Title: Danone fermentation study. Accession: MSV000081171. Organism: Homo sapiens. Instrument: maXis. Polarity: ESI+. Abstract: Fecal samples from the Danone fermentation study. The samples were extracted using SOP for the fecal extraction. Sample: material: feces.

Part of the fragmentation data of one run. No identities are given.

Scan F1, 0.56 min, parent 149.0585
105.0330 16
106.0356 1
121.0310 2
122.0227 2
124.9944 2
126.0413 1
129.0252 2
131.0506 2
132.0019 1
134.0243 1
139.0076 3
149.0597 100

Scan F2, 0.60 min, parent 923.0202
229.9200 5
245.9379 6
247.9316 19
299.9271 7
319.9356 7
321.9283 15
341.9338 7
433.9413 6
453.9500 10
454.9370 5
543.9584 5
545.9593 7
565.9640 20
657.9720 8
677.9757 36
789.9904 59
790.9927 10
923.0126 100

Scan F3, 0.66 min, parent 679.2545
239.0834 4
268.9480 4
337.1039 52
338.1120 11
348.9932 4
365.0839 7
365.1355 100
366.1449 23
367.1414 17
392.8577 5
403.0322 4
421.2216 4
532.0000 4
597.0262 4
597.9588 4
600.0694 4
612.1276 4
637.5604 4

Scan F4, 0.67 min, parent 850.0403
175.9883 7
234.9698 8
319.9199 4
320.9204 5
370.0051 4
439.9965 4
451.9363 5
543.9531 5
563.9631 7
655.9789 4
675.9739 14
693.9797 6
807.7714 5
807.8596 6
807.8998 6
808.0024 100
809.0022 29
850.0461 33

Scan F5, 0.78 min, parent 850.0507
183.9635 4
215.9677 4
245.9445 4
269.9087 3
431.9529 5
543.9553 5
544.9587 5
655.9729 4
675.9051 3
675.9760 13
732.6220 3
807.8679 4
807.9985 100
808.9284 3
809.0016 20
810.0169 3
843.0694 3
850.0411 18

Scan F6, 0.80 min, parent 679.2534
116.9975 6
199.2086 7
216.0603 6
337.1045 100
338.1121 11
339.1111 7
345.0127 7
360.9064 8
365.1326 99
365.3826 11
366.1333 40
402.4462 8
407.2367 6
459.0306 8
469.0651 6
517.4550 6
550.9751 6
640.0049 8

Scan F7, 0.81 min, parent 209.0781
84.9636 7
97.1005 9
105.0351 24
123.0438 7
125.9851 7
127.0726 8
133.9731 7
140.0460 8
144.0682 7
148.0374 7
149.0646 34
164.1089 9
173.0853 8
174.9899 11
175.0975 7
178.0541 7
186.9788 7
209.0811 100

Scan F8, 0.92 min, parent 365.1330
147.0362 2
182.0495 2
183.1002 13
231.9576 3
233.0716 2
235.0558 3
235.1337 3
237.1556 2
241.1002 2
243.0971 4
275.0441 2
296.9997 2
314.0838 2
319.0702 2
337.0717 2
348.1226 3
361.0580 2
365.1353 100

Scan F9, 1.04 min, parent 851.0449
183.0329 4
183.9494 4
194.0053 4
236.9593 11
299.9257 5
319.9317 4
339.9389 4
357.9457 4
452.9512 5
471.6664 4
543.9587 9
563.9685 4
675.9786 15
689.4680 4
808.0018 100
809.0065 20
810.0181 7
851.0441 8

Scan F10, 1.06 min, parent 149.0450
84.9595 9
88.0133 19
95.0461 12
105.0009 20
105.0337 100
106.0377 32
106.9939 17
117.9550 8
122.0203 15
131.9725 10
135.1073 26
137.0097 12
137.1135 19
138.0506 15
139.0320 11
146.0305 9

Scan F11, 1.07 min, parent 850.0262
206.9651 4
245.9361 5
256.9634 2
258.9275 2
359.9514 3
378.8637 3
417.9140 2
431.9453 4
543.9555 5
544.9767 3
610.2906 3
627.9459 3
655.9806 5
656.9790 5
675.9843 15
688.2266 2
808.0012 100
809.0049 13

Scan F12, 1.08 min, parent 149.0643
104.0075 6
105.0344 100
106.0316 6
130.0070 12
130.0898 7
134.0227 10

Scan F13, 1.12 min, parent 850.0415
167.9385 3
245.9442 6
264.9286 3
312.1996 4
319.9432 8
350.0734 3
416.2027 3
432.9293 4
451.9573 4
543.9670 5
563.9775 5
583.9700 5
655.9734 5
675.9760 4
693.9886 5
808.0009 100
809.0058 23
850.0448 54

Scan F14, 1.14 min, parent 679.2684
160.9869 4
243.1027 4
265.0396 4
269.9948 3
305.8268 4
328.8167 4
337.1053 70
338.0818 7
338.3767 3
353.0197 3
364.1526 5
365.0792 5
365.1358 100
366.1421 28
367.1411 5
463.9093 4
559.0456 4
599.9396 5

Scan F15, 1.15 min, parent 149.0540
105.0328 100
113.0350 14
118.0234 11
125.0382 15
129.0334 12
131.0873 11
131.9280 7
134.9885 15

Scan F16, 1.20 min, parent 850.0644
173.9903 5
175.9935 5
185.9511 5
232.9361 8
248.9137 8
254.9582 5
258.9651 6
319.9340 8
358.3856 6
391.9486 6
523.9749 5
543.9634 11
596.3948 5
675.9771 14
807.1695 5
807.9169 7
807.9993 100
808.9920 29

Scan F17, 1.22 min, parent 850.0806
246.9321 3
273.0036 3
299.9248 3
319.9141 3
411.9298 3
451.9650 3
541.7628 3
541.9691 3
543.9727 3
550.0764 3
563.9692 3
583.5422 3
583.9752 3
675.9830 8
711.5210 3
743.8601 3
808.0011 100
808.9993 11

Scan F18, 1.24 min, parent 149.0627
77.0415 12
105.0322 100
125.8446 14
132.0036 20
138.0338 11

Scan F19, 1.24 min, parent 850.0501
227.9265 4
232.9202 4
245.9412 3
246.0706 3
451.9527 4
470.2354 3
509.7561 4
510.9263 4
543.9590 7
562.8953 4
563.9700 8
625.6494 4
675.9686 5
717.9972 4
807.7332 4
807.9980 100
808.9952 24
850.0498 24

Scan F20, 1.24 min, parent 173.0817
81.0709 7
83.0840 6
84.9631 6
109.0482 14
120.9786 6
126.0032 8
126.9673 9
132.0052 13
137.0617 30
148.9652 7
149.0201 7
149.9424 11
149.9954 6
150.0132 10
155.0697 7
156.0344 13
168.0408 9
173.0780 100

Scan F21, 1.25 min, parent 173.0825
84.9614 17
103.0571 11
113.0996 11
126.0727 13
127.0738 28
128.0845 14
129.0223 14
131.9505 18
137.0588 100
138.0610 14
145.0882 13
148.0190 17
149.0169 12
150.0134 34
152.0522 18
155.1061 22
157.0298 14
158.9996 15

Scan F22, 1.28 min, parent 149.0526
81.0334 7
82.0765 5
105.0324 100
117.0145 8
132.0057 11
133.1057 7
134.0374 14
135.1002 8
138.9581 5
139.9834 12
143.0423 11

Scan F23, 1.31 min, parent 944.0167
317.1967 51
337.1067 56
353.0343 51
442.5220 53
470.4282 44
528.0209 51
614.4278 44
623.0406 58
662.4263 42
760.5889 44
760.8694 60
766.9592 42
811.8981 60
848.9292 49
897.8121 56
918.6580 47
922.0130 49
940.9857 100

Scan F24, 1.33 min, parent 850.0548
245.9323 4
248.8819 3
254.9680 3
269.1058 3
319.9338 4
339.9312 4
431.9641 3
470.2309 3
507.9924 3
543.9632 4
635.9852 3
675.9691 5
689.0867 3
807.8909 5
808.0071 100
809.0079 19
810.0049 5
850.0445 28

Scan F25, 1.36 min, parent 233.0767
84.9609 6
105.0305 6
124.9873 8
128.9944 9
153.0907 7
169.0880 5
171.1173 9
173.0155 5
186.0654 13
194.9454 11
197.0087 7
198.9510 7
205.0750 8
215.0622 6
227.9641 9
228.9691 11
233.0771 100

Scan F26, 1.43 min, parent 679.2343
117.0024 3
161.0678 4
165.0907 4
291.0862 4
314.0702 3
337.1057 50
338.1067 5
365.1362 100
365.8416 4
366.1382 16
366.2396 3
367.1367 8
459.9781 4
537.0334 4
551.8658 3
577.0521 3
634.8680 3
646.7611 3

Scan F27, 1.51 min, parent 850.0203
177.0587 5
183.9484 5
245.9372 5
248.9460 4
254.9701 6
258.9301 7
291.0833 7
299.9214 5
317.9350 4
543.9764 6
563.9746 5
635.9680 4
655.9730 6
675.9861 17
807.8630 5
807.9241 7
808.0013 100
809.0138 17

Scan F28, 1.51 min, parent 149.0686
80.9933 12
81.0730 11
105.0344 100
130.0483 10
131.9971 13
134.0576 13
143.0413 10
147.0596 17

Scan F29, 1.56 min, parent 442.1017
105.0338 30
123.0406 45
139.0369 74
147.0414 33
192.8743 26
233.0766 100
249.0770 31
257.0685 37
267.0901 31
291.0889 56
292.0773 47
294.9265 26
307.0532 30
337.0715 36
337.0961 43
337.1251 35
343.8622 29
401.0558 31

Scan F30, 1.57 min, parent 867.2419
139.0436 9
255.0103 6
259.9655 6
291.0857 14
292.0509 5
292.0918 8
386.0826 6
387.8057 6
400.4712 6
409.0626 5
423.1416 9
435.0894 6
445.1102 100
446.0915 6
446.1241 25
465.5170 7
532.5540 6
580.0717 6

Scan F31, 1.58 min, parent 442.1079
85.0416 45
95.0844 40
112.9940 51
139.0431 35
173.0149 30
191.0024 43
199.0262 34
232.8811 59
243.1385 38
245.0663 29
246.0654 37
285.0813 42
291.0889 100
323.0377 30
332.0157 36
348.1135 30
366.0492 35
389.0900 30

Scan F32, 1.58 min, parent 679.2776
147.0410 4
221.0952 4
247.0597 4
257.0572 6
257.0962 4
299.0802 5
337.1048 82
338.1149 9
365.1365 100
366.1361 30
367.1453 7
478.3157 4
513.9563 4
535.0399 4
595.0767 4
597.9504 5
604.9296 5
645.0607 4

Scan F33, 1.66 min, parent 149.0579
77.0410 5
78.0431 2
97.9910 2
105.0341 21
105.0686 3
106.0479 2
135.0489 3
135.1056 4
149.0604 100

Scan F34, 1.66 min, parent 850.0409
167.9362 3
212.9161 4
319.9316 4
338.9214 4
396.0209 4
403.1159 4
431.9558 5
450.1031 4
492.8371 3
563.9617 4
564.9658 6
651.8832 4
675.9879 7
766.2168 4
805.9280 4
807.8855 5
807.9987 100
808.9960 11

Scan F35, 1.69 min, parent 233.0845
105.0329 100
139.1146 55
175.0486 92
176.0207 50
181.0227 87
192.0404 83
204.0517 50
209.1921 52
218.0743 50

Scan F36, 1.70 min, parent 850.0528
254.9747 4
297.0687 4
341.9029 3
413.5085 3
415.8765 3
421.9862 4
431.9535 4
447.9415 3
471.9482 4
523.9579 3
543.9622 6
635.9973 3
655.9716 3
675.9841 11
807.8733 3
808.0050 100
809.0010 23
850.0482 33

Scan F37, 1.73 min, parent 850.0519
175.9863 6
245.9382 6
256.9629 4
288.0089 4
317.9340 4
319.9365 4
361.1064 5
431.9499 4
449.9650 7
480.0217 4
490.0976 4
655.9776 6
675.9767 13
693.9961 5
807.9966 100
809.0070 16
810.0155 4
850.0495 37

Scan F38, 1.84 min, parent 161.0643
97.9699 5
114.9662 5
115.9421 13
116.9702 6
117.9762 12
122.0388 7
125.0617 8
126.0468 5
133.9735 8
134.0529 7
139.0485 19
148.0546 6
149.0251 5
161.0626 100

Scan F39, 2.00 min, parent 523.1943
209.0822 11
247.9337 9
292.9688 7
336.9865 6
337.1040 100
338.1058 33
349.0367 6
365.1317 14
374.1075 6
429.0952 7
429.2502 8
448.0981 7
476.0992 8
498.4965 6
503.9063 6
507.4922 9
510.0080 6
521.1085 9

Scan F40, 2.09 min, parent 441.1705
95.0233 8
133.0624 9
179.0024 12
189.0565 8
215.1396 8
251.1285 10
259.0736 9
259.9463 18
269.0622 12
286.0775 12
299.2759 9
306.9421 12
327.0428 9
333.0619 10
338.1121 10
421.8886 10
438.6617 10
441.1763 100

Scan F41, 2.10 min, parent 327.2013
89.0595 49
90.0666 9
91.0640 6
99.0900 6
133.0843 100
167.0684 7
174.0601 6
175.1026 6
177.1115 45
188.0015 6
238.0775 6
239.1425 6
285.0645 8
285.3094 7
311.0586 8
325.1571 15
325.2173 6
327.2034 78

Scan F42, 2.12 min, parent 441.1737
130.1458 6
147.0443 6
159.9672 6
161.0593 6
183.0407 6
187.0724 6
215.0663 7
223.0274 6
233.0751 10
245.0939 6
246.0647 6
291.1089 6
315.0714 6
347.1670 7
387.0930 9
423.0956 6
439.1699 6
441.1714 100

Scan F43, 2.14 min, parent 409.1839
135.0807 3
201.1232 3
210.9515 3
213.0739 3
222.0727 2
251.1267 3
267.0604 3
278.1602 5
303.1229 3
364.0493 3
365.1543 5
367.0763 3
373.0013 3
374.0666 3
391.1949 10
407.1967 2
407.2218 4
409.1829 100

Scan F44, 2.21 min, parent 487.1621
209.0793 45
210.0777 4
231.0569 2
301.0068 2
301.0724 100
302.0747 21
303.0723 8

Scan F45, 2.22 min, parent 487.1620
146.0738 4
173.0754 5
205.0836 4
207.0159 4
209.0790 47
210.0835 6
210.1120 3
233.0654 3
241.1368 3
243.0556 3
301.0707 100
301.1192 3
302.0698 19
303.0681 3
332.0413 3
372.0768 4
394.1257 4
468.5189 3

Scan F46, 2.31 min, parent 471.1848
173.0816 10
183.0382 21
191.0749 11
195.0584 15
197.0820 11
205.0902 9
215.0275 11
234.0845 21
247.0611 10
250.9165 11
253.0406 9
259.0831 11
323.1236 11
343.9022 10
351.0930 14
389.0378 10
469.2039 11
471.1796 100

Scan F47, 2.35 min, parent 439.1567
137.0603 12
139.0369 14
151.0682 6
158.9610 6
169.0293 6
179.0764 8
199.0125 8
202.0314 7
237.0747 6
250.0835 8
275.0760 7
305.0986 13
338.1071 9
397.0375 6
417.1044 8
437.0224 8
437.2318 8
439.1557 100

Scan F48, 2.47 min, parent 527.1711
161.0673 5
193.0917 5
231.0520 18
233.0884 5
249.0595 11
268.1579 8
279.1008 6
281.1367 5
297.0598 5
317.0805 26
337.1001 5
350.3324 5
353.0630 5
353.1893 7
371.0750 8
405.1153 5
496.0372 5
527.1732 100

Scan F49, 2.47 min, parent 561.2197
195.0302 5
213.0426 18
231.0539 37
232.0573 3
249.0631 49
267.0738 2
337.1042 3
387.1318 100
388.1336 19
389.1328 6
405.1403 6

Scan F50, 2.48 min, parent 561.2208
167.0697 4
195.0313 5
213.0434 13
231.0531 38
232.0565 5
249.0642 32
250.0623 2
267.0693 2
337.1019 3
387.1322 100
388.1367 21
405.1453 8

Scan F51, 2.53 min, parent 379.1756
128.0695 13
143.0980 19
161.0672 14
163.0753 73
167.0761 18
168.0768 20
170.0686 11
181.0885 25
189.0934 42
193.0847 100
207.1028 52
208.1043 23
221.0798 11
316.0943 12
328.0619 15
330.1014 13
335.0710 12
361.1604 18

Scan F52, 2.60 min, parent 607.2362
163.0773 2
167.0649 2
189.0520 4
233.0342 2
281.1389 2
295.1481 3
337.0704 3
337.1065 7
338.1018 4
363.9821 2
365.1357 11
366.1369 2
444.1708 4
445.1827 9
447.1909 2
532.1384 2
605.2171 83
607.2349 100

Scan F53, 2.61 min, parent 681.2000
181.0485 7
218.0168 5
279.1278 5
337.1062 45
338.1077 16
340.1491 5
351.1816 5
353.1566 5
364.8426 5
365.1366 98
366.1419 31
367.1377 6
367.1775 9
369.1906 6
519.1501 15
520.1647 7
526.1596 5
681.1993 100

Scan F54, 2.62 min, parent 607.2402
155.0155 5
189.0528 9
215.0623 5
265.1074 6
281.1285 5
291.1183 22
309.1570 5
337.1056 9
338.1069 13
359.1674 5
365.1346 12
376.2143 6
389.1010 6
445.2248 5
601.8107 6
605.1483 6
605.2213 100
607.2369 58

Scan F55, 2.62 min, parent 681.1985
205.1353 5
248.7327 5
281.1404 5
298.0969 4
302.9593 5
325.1307 5
337.1057 66
338.1054 9
353.1902 6
355.2096 5
365.1363 100
366.1374 30
367.1562 9
367.2061 10
519.1436 11
652.5829 5
678.1899 6
681.2008 27

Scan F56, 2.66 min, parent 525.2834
87.0424 4
125.0572 4
141.0674 5
151.0430 6
167.0721 6
181.0488 14
187.0712 4
201.0813 6
215.0206 5
219.0906 4
221.0545 4
227.9734 4
282.1441 5
284.1516 6
403.0767 4
485.0714 4
523.2422 4
525.2851 100

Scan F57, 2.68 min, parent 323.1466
97.0650 11
126.0942 19
152.9942 12
162.0536 12
182.0805 11
189.1057 11
194.0444 12
201.1016 10
261.8783 12
265.1286 12
291.8018 11
294.0824 11
301.1083 15
305.1396 20
307.1559 17
321.0860 23
321.1410 16
323.1483 100

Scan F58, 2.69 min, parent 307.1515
136.0522 7
139.1477 11
167.1017 8
183.2091 8
191.0298 8
205.0905 11
207.1808 7
211.0725 8
215.0198 7
241.7908 14
270.1069 7
275.1378 8
277.0884 11
284.2040 7
291.1416 7
292.0629 8
305.1437 17
307.1476 100

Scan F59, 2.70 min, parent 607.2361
265.1046 7
273.1038 7
291.1237 26
292.1215 19
293.1373 12
295.1510 6
296.0904 6
309.0220 7
337.1030 20
365.1340 25
377.1048 6
485.0743 7
493.2758 6
509.1042 13
516.1426 6
545.2133 6
605.2235 11
607.2327 100

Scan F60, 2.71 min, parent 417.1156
95.0493 10
144.0607 11
145.0656 13
159.0484 12
159.0741 8
160.0654 10
213.0527 11
227.0911 10
233.0789 11
277.0529 10
313.1104 9
325.0739 17
340.1357 11
383.2388 11
385.1899 13
387.6944 9
415.1959 10
417.1158 100

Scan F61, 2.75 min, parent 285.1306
95.0464 5
100.0469 7
125.0979 7
137.0597 6
137.0943 5
145.0828 5
153.0025 7
161.0626 7
165.0703 5
167.0300 6
211.1006 14
223.1287 12
235.0490 5
240.0684 5
262.0924 7
263.0829 6
267.1513 8
285.1307 100

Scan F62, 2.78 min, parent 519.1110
147.0474 9
151.0375 8
166.0693 7
181.0509 18
189.9052 9
196.0535 8
219.1078 13
248.9163 7
255.1447 8
259.0076 7
267.1591 8
273.8470 8
305.2130 9
307.1412 12
498.4895 32
507.5020 16
517.1458 9
519.1118 100

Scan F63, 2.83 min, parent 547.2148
137.0575 4
181.0500 6
212.0791 4
267.1554 22
268.1655 4
282.0891 5
301.0986 4
305.1318 9
307.1529 4
337.1064 10
338.1197 4
433.1416 4
460.1441 4
526.5154 4
527.9941 5
544.7098 5
545.1984 6
547.2097 100

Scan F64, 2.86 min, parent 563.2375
181.0491 8
209.0209 9
227.0616 16
245.0698 52
246.0742 12
247.0933 11
261.0521 10
263.0801 53
267.1564 17
285.1299 8
301.1000 30
302.0928 8
319.1069 77
320.1051 18
337.1054 22
418.6744 8
428.6753 10
563.2365 100

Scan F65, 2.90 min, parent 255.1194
109.0648 12
139.0748 6
163.0739 5
170.0499 5
181.1248 6
190.0669 6
197.1262 5
202.0613 12
203.0728 7
215.0602 6
229.0350 5
230.0604 9
230.9902 12
233.0210 9
235.0791 8
237.1103 8
245.0542 9
255.1207 100

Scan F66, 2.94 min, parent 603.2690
209.0476 3
227.0589 15
245.0693 37
246.0738 4
263.0799 44
264.0841 4
281.0900 3
415.1636 100
416.1677 22
417.1667 3
433.1739 5

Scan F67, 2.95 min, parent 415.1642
153.0200 4
169.0539 3
171.0312 9
183.0303 3
189.0454 4
207.0577 4
209.0488 13
211.0950 5
227.0572 31
228.0625 3
245.0240 3
245.0691 82
246.0740 9
263.0803 91
264.0807 6
265.1768 3
281.0929 6
415.1633 100

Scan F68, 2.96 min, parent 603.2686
209.0477 3
227.0585 14
245.0695 33
246.0723 3
263.0800 42
264.0844 4
415.1643 100
416.1669 21
417.1686 4
433.1760 5

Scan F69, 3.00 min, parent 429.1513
87.0448 9
120.0858 11
149.0265 10
169.0181 9
199.1122 9
213.1213 9
227.0590 13
232.0676 80
233.0723 14
282.0230 9
333.1149 15
335.1005 17
338.1328 11
353.1925 10
383.1688 11
427.1888 16
427.2279 24
429.1567 100

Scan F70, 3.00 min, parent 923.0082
229.9228 8
245.9363 5
247.9323 15
250.9114 7
299.9255 7
319.9307 6
321.9293 13
341.9376 5
433.9422 6
453.9490 10
545.9610 6
565.9629 25
657.9724 7
677.9760 40
678.9786 6
789.9916 59
790.9914 11
923.0104 100

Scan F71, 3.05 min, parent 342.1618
105.0353 10
127.0385 5
139.0386 5
141.0532 10
153.0546 12
155.0336 10
163.0750 64
167.0719 5
169.0489 89
170.0565 100
171.0632 12
181.0451 7
205.0692 5
263.1270 5
267.1593 10
291.1243 7
305.1426 5
323.1489 5

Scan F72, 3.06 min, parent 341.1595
137.0604 5
139.0381 4
153.0496 4
155.0347 12
163.0741 45
167.0664 5
169.0493 100
170.0301 5
170.0566 49
171.0634 10
181.0496 7
245.1189 5
291.1215 8
305.1341 4
309.1291 4
339.1043 13
339.1774 7
341.1563 49

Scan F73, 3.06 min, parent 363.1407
105.0322 28
129.0167 17
149.0561 21
153.0912 23
155.1045 62
158.1040 17
165.1241 18
167.0737 22
169.0480 18
181.0531 19
194.0919 18
213.0734 17
217.9996 22
231.1111 25
270.0617 24
310.2094 19
329.1088 19
363.1447 100

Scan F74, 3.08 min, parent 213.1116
79.0579 7
82.9433 5
97.1000 8
105.0333 8
131.0884 8
143.0833 6
149.0983 12
150.1040 12
166.9902 8
167.1080 12
168.1003 6
195.0957 8
200.0645 9
203.0726 6
211.0078 7
211.0471 8
213.1093 100
